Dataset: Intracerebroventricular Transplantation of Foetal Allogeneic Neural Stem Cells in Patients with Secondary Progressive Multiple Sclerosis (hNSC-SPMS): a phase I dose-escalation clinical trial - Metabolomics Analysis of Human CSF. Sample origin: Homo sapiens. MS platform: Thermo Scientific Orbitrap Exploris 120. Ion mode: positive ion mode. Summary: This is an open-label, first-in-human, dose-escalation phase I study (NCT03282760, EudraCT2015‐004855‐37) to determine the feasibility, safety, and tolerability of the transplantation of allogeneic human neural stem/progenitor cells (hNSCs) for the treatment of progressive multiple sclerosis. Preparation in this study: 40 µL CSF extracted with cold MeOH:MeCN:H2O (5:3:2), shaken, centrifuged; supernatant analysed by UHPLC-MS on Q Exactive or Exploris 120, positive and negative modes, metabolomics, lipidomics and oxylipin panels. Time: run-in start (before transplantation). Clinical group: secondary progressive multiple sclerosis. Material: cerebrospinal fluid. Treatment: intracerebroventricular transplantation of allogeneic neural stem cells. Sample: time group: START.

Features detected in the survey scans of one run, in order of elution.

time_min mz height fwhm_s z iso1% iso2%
3.19 126.103 1.6e5 4 - - -
3.19 111.092 1.0e5 3 - - -
3.19 209.154 9.4e4 2 - - -
3.19 101.071 9.2e4 1 - - -
3.19 250.178 8.8e4 2 - - -
3.19 112.087 7.7e4 4 - - -
3.19 208.170 6.0e4 2 - - -
3.19 153.113 5.9e4 2 - - -
3.19 266.173 5.5e4 2 - - -
3.19 476.296 5.3e4 2 - - -
3.19 198.185 4.9e4 2 - - -
3.19 173.132 4.5e4 2 - - -
3.19 642.175 4.4e4 2 1 55 -
3.19 113.107 4.3e4 3 - - -
3.19 221.175 4.0e4 2 - - -
3.19 445.295 7.3e4 2 2 40 -
3.19 776.233 5.7e4 5 1 66 48
3.19 442.818 3.8e4 1 - - -
3.20 571.168 2.5e5 1 1 41 31
3.20 781.188 1.7e5 5 1 71 45
3.20 363.930 7.8e4 12 - - -
3.20 581.439 4.6e4 3 1 32 -
3.21 85.076 4.6e5 3 - - -
3.21 83.060 2.6e5 2 - - -
3.21 649.146 5.5e4 2 1 49 42
3.22 702.864 2.7e5 6 1 12 -
3.22 634.876 2.5e5 11 - - -
3.22 488.873 1.2e5 11 - - -
3.22 270.978 1.1e5 12 - - -
3.22 556.860 7.2e4 11 - - -
3.22 676.865 6.8e4 6 - - -
3.22 760.823 4.2e4 5 - - -
3.22 498.901 6.9e5 11 1 9 -
3.22 566.889 4.3e5 12 1 10 4
3.22 770.851 1.6e5 6 - - -
3.22 838.839 1.5e5 6 - - -
3.22 420.885 1.3e5 11 - - -
3.22 906.826 7.0e4 5 - - -
3.22 783.167 6.6e4 2 - - -
3.22 474.940 4.4e4 6 - - -
3.22 920.152 4.1e4 4 1 60 -
3.23 540.890 3.1e5 11 1 9 -
3.23 608.877 2.6e5 6 - - -
3.23 472.902 2.3e5 11 - - -
3.23 635.073 2.1e5 2 1 55 38
3.23 912.198 1.4e5 3 1 84 73
3.23 642.175 1.2e5 2 1 48 30
3.23 597.117 9.0e4 2 1 48 33
3.23 687.086 4.7e4 2 1 46 -
3.23 422.882 4.1e4 11 - - -
3.23 579.106 6.0e4 4 1 51 28
3.23 624.848 4.9e4 6 - - -
3.24 124.087 3.1e5 1 - - -
3.24 83.060 2.0e5 1 - - -
3.24 87.092 1.4e5 1 - - -
3.24 326.877 4.8e4 11 - - -
3.24 521.204 2.0e5 1 1 31 14
3.24 917.153 1.2e5 4 1 78 68
3.24 845.113 1.0e5 2 1 72 64
3.24 840.158 6.0e4 2 - - -
3.24 841.158 5.4e4 1 1 73 40
3.24 354.895 4.4e4 11 - - -
3.24 537.413 4.1e4 3 1 51 -
3.24 854.210 4.1e4 2 - - -
3.25 118.086 1.1e5 5 - - -
3.25 859.165 2.1e5 2 1 76 60
3.25 709.149 7.8e4 2 1 47 47
3.25 248.148 7.8e4 2 2 21 -
3.26 140.068 1.3e5 2 - - -
3.26 935.163 5.0e4 2 1 87 83
3.26 381.298 4.6e4 2 - - -
3.26 267.268 4.4e4 2 - - -
3.26 113.071 4.6e5 1 - - -
3.26 124.087 4.1e5 1 - - -
3.26 83.060 2.4e5 1 - - -
3.26 87.092 1.2e5 1 - - -
3.26 479.371 9.4e4 2 1 34 -
3.26 163.098 7.6e4 1 - - -
3.26 153.113 5.2e4 1 - - -
3.26 861.074 3.9e4 2 1 59 -
3.27 630.175 4.5e5 2 1 45 32
3.27 703.117 3.2e5 2 1 56 36
3.27 657.113 1.6e5 2 1 50 36
3.27 639.101 1.5e5 2 1 52 38
3.27 725.099 1.1e5 2 1 52 31
3.27 785.066 1.0e5 2 1 64 42
3.27 567.061 4.8e4 2 1 45 -
3.27 763.084 4.0e5 2 1 54 41
3.27 655.104 1.2e5 2 1 47 -
3.27 717.079 8.8e4 2 1 68 35
3.27 691.497 7.1e4 2 1 35 -
3.27 853.054 4.2e4 2 - - -
3.27 718.173 4.2e4 1 1 63 -
3.28 783.167 3.1e5 2 1 70 55
3.28 778.212 7.4e4 2 1 66 54
3.28 715.154 5.1e4 2 1 56 -
3.29 664.286 2.8e5 2 1 48 29
3.29 663.140 8.3e4 1 1 58 36
3.29 931.204 4.9e4 2 - - -
3.29 472.902 1.8e5 2 - - -
3.29 420.885 1.0e5 1 - - -
3.29 488.873 9.8e4 2 - - -
3.29 431.917 8.9e4 2 - - -
3.29 647.471 8.7e4 1 1 43 -
3.29 490.869 4.2e4 1 - - -
3.29 521.204 4.5e4 1 - - -
3.30 846.114 9.0e4 1 - - -
3.30 261.131 8.3e4 3 - - -
3.30 82.048 9.6e4 1 - - -
3.31 654.211 5.2e5 1 - - -
3.31 615.164 2.3e5 1 - - -
3.31 603.445 1.4e5 1 - - -
3.31 520.139 2.9e5 3 - - -
3.31 390.112 2.4e5 3 - - -
3.31 449.114 1.4e5 1 - - -
3.31 243.071 1.0e5 3 - - -
3.32 357.067 6.4e5 3 1 20 -
3.32 299.062 5.4e5 3 - - -
3.32 308.026 5.0e5 3 - - -
3.32 264.090 4.1e5 2 - - -
3.32 373.105 3.8e5 3 - - -
3.32 391.109 3.1e5 2 - - -
3.32 660.223 3.0e5 3 - - -
3.32 691.109 2.9e5 2 - - -
3.32 190.071 2.4e5 2 - - -
3.32 249.058 2.1e5 3 - - -
3.32 373.081 2.0e5 2 - - -
3.32 299.079 1.9e5 2 - - -
3.32 225.043 1.8e5 2 - - -
3.32 430.089 1.7e5 3 - - -
3.32 769.125 6.2e5 3 1 73 -
3.32 207.032 3.5e5 2 - - -
3.32 158.413 1.8e5 2 - - -
3.32 225.067 1.8e5 2 - - -
3.33 167.055 3.8e5 2 - - -
3.33 80.037 2.0e5 5 - - -
3.33 73.046 1.5e5 3 - - -
3.33 130.159 1.4e5 26 - - -
3.33 375.095 2.5e5 2 - - -
3.33 597.136 1.7e5 4 - - -
3.33 309.025 1.3e5 2 - - -
3.33 79.029 1.1e5 6 - - -
3.34 403.233 6.9e5 1 - - -
3.34 617.120 6.5e5 3 - - -
3.34 463.131 6.0e5 1 1 21 -
3.34 429.089 4.8e5 3 - - -
3.34 448.117 4.7e5 2 - - -
3.34 595.138 4.2e5 4 - - -
3.34 149.045 4.1e5 2 - - -
3.34 298.082 2.3e5 3 - - -
3.34 521.137 2.2e5 1 - - -
3.34 322.078 2.2e5 3 - - -
3.34 226.060 2.1e5 3 - - -
3.34 331.284 5.3e5 1 - - -
3.34 281.052 2.2e5 3 - - -
3.34 242.074 1.8e5 3 - - -
3.34 250.056 1.5e5 2 - - -
3.34 770.852 3.8e5 3 - - -
3.34 668.177 3.2e5 2 - - -
3.34 771.124 2.6e5 4 - - -
3.34 382.045 1.7e5 1 - - -
3.35 702.214 5.1e5 2 1 61 37
3.35 627.119 1.5e5 1 - - -
3.35 213.142 9.0e4 1 - - -
3.36 80.050 5.9e5 2 - - -
3.36 554.176 5.1e5 3 1 41 -
3.36 114.073 4.8e5 2 - - -
3.36 667.177 3.7e5 2 - - -
3.36 331.284 3.1e5 1 - - -
3.36 775.157 2.7e5 1 1 66 64
3.36 912.197 2.4e5 2 1 76 66
3.36 227.955 2.3e5 22 - - -
3.36 669.174 1.8e5 2 1 42 -
3.36 69.045 1.6e5 2 - - -
3.36 145.986 1.5e5 3 - - -
3.36 465.128 9.1e4 1 - - -
3.36 329.160 8.5e4 1 - - -
3.36 744.175 7.9e4 1 - - -
3.36 855.206 7.5e4 1 - - -
3.36 563.126 7.3e4 2 - - -
3.36 103.956 6.9e4 1 - - -
3.36 579.106 5.8e4 1 - - -
3.36 860.129 4.6e4 2 - - -
3.36 780.191 7.3e5 1 1 70 55
3.36 163.098 2.8e5 1 - - -
3.36 693.118 2.1e5 2 - - -
3.36 917.153 2.0e5 2 1 61 77
3.36 122.071 1.8e5 1 - - -
3.36 95.061 1.4e5 1 - - -
3.36 745.154 1.2e5 1 1 52 48
3.36 82.048 1.1e5 1 - - -
3.36 82.053 8.9e4 1 - - -
3.36 161.082 8.3e4 1 - - -
3.36 179.093 7.4e4 1 - - -
3.36 810.221 6.8e4 1 - - -
3.36 809.224 6.8e4 1 - - -
3.36 261.131 6.7e4 1 - - -
3.36 338.342 5.2e4 1 - - -
3.36 166.097 4.9e4 2 - - -
3.36 854.134 4.7e4 1 - - -
3.36 171.149 4.1e4 1 - - -
3.37 694.118 1.6e5 2 1 56 -
3.37 471.366 1.2e5 2 1 35 -
3.37 719.206 1.1e5 2 - - -
3.37 248.148 9.2e4 3 - - -
3.37 720.206 8.3e4 2 - - -
3.37 808.222 7.3e4 1 - - -
3.37 100.076 6.2e4 1 - - -
3.37 872.400 5.7e4 4 1 64 -
3.37 728.144 5.6e4 1 - - -
3.37 714.250 4.0e4 1 - - -
3.37 140.068 1.7e5 3 - - -
3.37 223.988 4.8e4 2 - - -
3.38 80.948 4.2e4 2 - - -
3.38 427.339 6.8e4 2 - - -
3.38 826.501 4.6e4 2 1 58 -
3.38 341.305 5.2e5 2 1 22 -
3.38 449.285 8.5e4 2 1 22 -
3.38 386.275 7.5e4 2 2 59 -
3.38 565.430 5.3e4 2 2 62 -
3.39 739.606 2.5e5 2 1 46 9
3.40 797.380 1.5e5 5 1 62 35
3.40 859.164 9.5e4 1 1 76 93
3.41 619.099 5.0e5 2 1 43 29
3.41 845.113 4.0e5 1 1 80 58
3.41 614.143 2.1e5 2 1 59 41
3.41 805.150 1.6e5 1 1 70 52
3.41 692.139 1.2e5 3 - - -
3.41 693.137 8.8e4 3 - - -
3.41 804.227 8.2e4 1 - - -
3.41 871.399 7.9e4 4 - - -
3.41 843.134 5.1e4 3 - - -
3.41 775.157 4.6e4 6 - - -
3.41 373.081 4.5e4 2 - - -
3.41 654.211 4.5e4 3 - - -
3.41 267.268 4.0e4 3 - - -
3.41 83.060 6.8e5 2 - - -
3.41 123.079 6.4e5 2 1 3 -
3.41 113.071 6.3e5 1 - - -
3.41 140.082 2.9e5 2 - - -
3.41 806.244 2.0e5 1 - - -
3.41 163.098 1.8e5 1 - - -
3.41 807.244 1.7e5 1 1 69 39
3.41 110.071 1.6e5 2 - - -
3.41 107.061 1.3e5 2 - - -
3.41 95.061 1.1e5 2 - - -
3.41 101.071 1.1e5 2 - - -
3.41 658.224 1.0e5 4 - - -
3.41 840.157 9.4e4 1 1 62 73
3.41 122.071 9.2e4 2 - - -
3.41 701.138 8.6e4 5 1 56 31
3.41 179.093 8.2e4 2 - - -
3.41 383.313 7.5e4 2 - - -
3.41 655.133 7.1e4 4 1 56 44
3.41 125.071 7.0e4 1 - - -
3.41 136.087 6.8e4 2 - - -
3.41 149.082 6.6e4 1 - - -
3.41 161.082 5.8e4 1 - - -
3.41 184.986 5.5e4 19 - - -
3.41 171.149 5.2e4 20 - - -
3.41 84.081 5.1e4 2 - - -
3.41 138.066 5.1e4 2 - - -
3.41 121.064 4.5e4 2 - - -
3.41 100.040 4.3e4 1 - - -
3.41 131.082 4.3e4 2 - - -
3.41 176.106 4.2e4 1 - - -
3.42 128.118 2.4e5 2 - - -
3.42 686.183 2.3e5 3 1 61 41
3.42 87.092 2.0e5 1 - - -
3.42 126.103 1.3e5 2 - - -
3.42 111.092 1.2e5 2 - - -
3.42 97.076 1.2e5 2 - - -
3.42 112.087 7.7e4 1 - - -
3.42 101.035 5.7e4 2 - - -
3.42 108.068 4.8e4 2 - - -
3.42 138.103 4.7e4 1 - - -
3.42 155.129 4.6e4 2 - - -
3.42 151.098 3.9e4 1 - - -
3.42 691.138 2.0e5 3 - - -
3.42 121.966 1.7e5 6 - - -
3.42 799.141 1.1e5 2 1 74 54
3.42 103.956 8.8e4 7 - - -
3.42 582.208 4.3e4 16 - - -
3.43 649.125 2.5e5 3 - - -
3.43 651.122 9.8e4 3 1 38 -
3.43 145.986 1.9e5 4 - - -
3.43 723.165 5.0e4 4 1 46 34
3.43 326.877 4.4e4 20 - - -
3.44 650.125 1.2e5 3 - - -
3.44 218.920 8.0e4 20 - - -
3.44 931.204 7.1e4 4 - - -
3.44 554.140 5.0e4 2 1 50 -
3.44 559.095 1.7e5 2 1 39 24
3.44 521.118 6.0e4 2 - - -
3.44 100.076 4.8e4 14 - - -
3.45 87.092 1.4e5 2 - - -
3.45 124.087 4.7e5 1 - - -
3.45 83.060 2.9e5 1 - - -
3.45 128.118 1.2e5 2 - - -
3.46 85.076 5.0e5 2 - - -
3.46 126.103 1.2e5 2 - - -
3.46 110.071 1.0e5 2 - - -
3.46 932.204 6.3e4 3 1 90 52
3.46 880.263 1.3e5 6 - - -
3.46 626.216 1.3e5 4 1 57 -
3.46 698.500 1.2e5 3 1 56 17
3.46 631.172 9.5e4 3 1 52 -
3.47 861.183 4.1e5 5 - - -
3.47 817.194 2.4e5 5 - - -
3.47 819.192 1.2e5 5 - - -
3.47 859.130 8.2e4 3 - - -
3.47 926.175 3.9e4 4 - - -
3.47 670.468 6.9e5 3 1 48 -
3.47 693.117 2.5e5 3 1 58 -
3.47 881.264 1.3e5 5 1 65 -
3.47 691.398 8.6e4 3 1 48 -
3.47 696.115 4.1e4 3 1 41 -
3.47 411.094 9.5e4 21 - - -
3.47 880.168 5.5e4 4 1 76 -
3.47 854.176 5.2e4 3 1 64 71
3.47 653.442 4.6e4 3 1 65 -
3.48 856.229 1.6e5 5 - - -
3.48 83.060 1.5e5 1 - - -
3.48 727.143 1.0e5 4 1 58 -
3.48 860.131 6.2e4 3 1 77 41
3.48 863.181 5.4e4 4 1 40 -
3.48 835.124 2.9e5 4 1 65 49
3.48 695.115 1.1e5 3 - - -
3.48 672.475 7.3e4 3 - - -
3.49 820.192 8.5e4 5 - - -
3.49 688.162 7.8e4 3 1 67 48
3.49 685.187 4.4e4 4 - - -
3.49 818.194 1.7e5 5 - - -
3.49 862.182 1.6e5 5 - - -
3.49 745.154 1.5e5 4 1 70 45
3.49 925.174 4.9e4 5 - - -
3.50 779.213 5.4e5 2 1 74 33
3.50 805.150 7.0e4 2 - - -
3.50 883.261 4.2e4 6 1 72 -
3.50 788.163 1.5e5 2 1 25 -
3.50 799.141 1.1e5 2 1 62 50
3.50 877.160 9.8e4 3 1 80 96
3.50 806.150 6.1e4 2 - - -
3.51 101.071 8.5e4 3 - - -
3.51 940.230 8.4e4 3 1 85 67
3.51 122.071 5.2e4 2 - - -
3.52 128.118 1.6e5 2 - - -
3.52 126.103 1.0e5 2 - - -
3.52 112.087 6.3e4 2 - - -
3.52 769.115 4.3e4 2 1 57 50
3.53 695.115 8.6e4 2 - - -
3.53 153.113 4.6e4 4 - - -
3.53 85.076 4.2e5 1 - - -
3.53 124.087 4.0e5 1 1 6 -
3.53 99.055 3.6e5 1 - - -
3.53 83.060 2.2e5 1 - - -
3.53 123.079 1.7e5 2 - - -
3.53 163.098 1.3e5 2 - - -
3.53 87.092 1.2e5 3 - - -
3.53 110.071 1.1e5 2 - - -
3.53 140.082 1.0e5 2 - - -
3.53 179.093 5.4e4 2 - - -
3.53 107.061 4.4e4 2 - - -
3.53 101.035 3.9e4 2 - - -
3.54 529.085 2.7e5 3 1 38 31
3.54 649.125 1.3e5 5 1 53 -
3.54 524.129 9.0e4 3 1 32 -
3.54 619.135 5.5e4 2 1 54 44
3.54 422.882 5.3e4 9 - - -
3.54 648.167 4.1e4 2 - - -
3.55 855.207 8.1e4 7 1 80 -
3.55 228.956 7.2e4 21 - - -
3.55 352.898 9.6e4 13 - - -
3.55 718.209 6.0e4 2 1 54 -
3.55 726.162 4.9e4 2 - - -
3.56 651.122 5.3e4 4 1 39 -
3.56 431.068 3.9e4 2 - - -
3.56 145.986 2.0e5 8 - - -
3.56 593.158 1.4e5 3 - - -
3.56 595.156 4.6e4 3 1 52 -
3.56 781.189 3.4e5 4 - - -
3.57 782.189 2.9e5 4 1 48 20
3.57 780.191 2.6e5 2 - - -
3.57 808.223 6.0e4 2 1 73 53
3.57 727.143 4.6e4 2 - - -
3.57 807.129 4.4e4 2 1 73 52
3.57 284.295 5.1e4 2 - - -
3.58 124.087 3.3e5 2 - - -
3.58 123.079 9.7e4 1 - - -
3.58 140.082 8.2e4 1 - - -
3.58 743.260 5.3e5 4 1 61 39
3.58 85.076 5.0e5 1 - - -
3.58 83.060 2.8e5 1 - - -
3.58 87.092 1.4e5 2 - - -
3.58 128.118 1.3e5 1 - - -
3.58 738.305 1.2e5 4 1 59 35
3.58 110.071 1.0e5 1 - - -
3.58 101.071 8.9e4 2 - - -
3.58 97.076 7.3e4 1 - - -
3.58 111.092 7.2e4 1 - - -
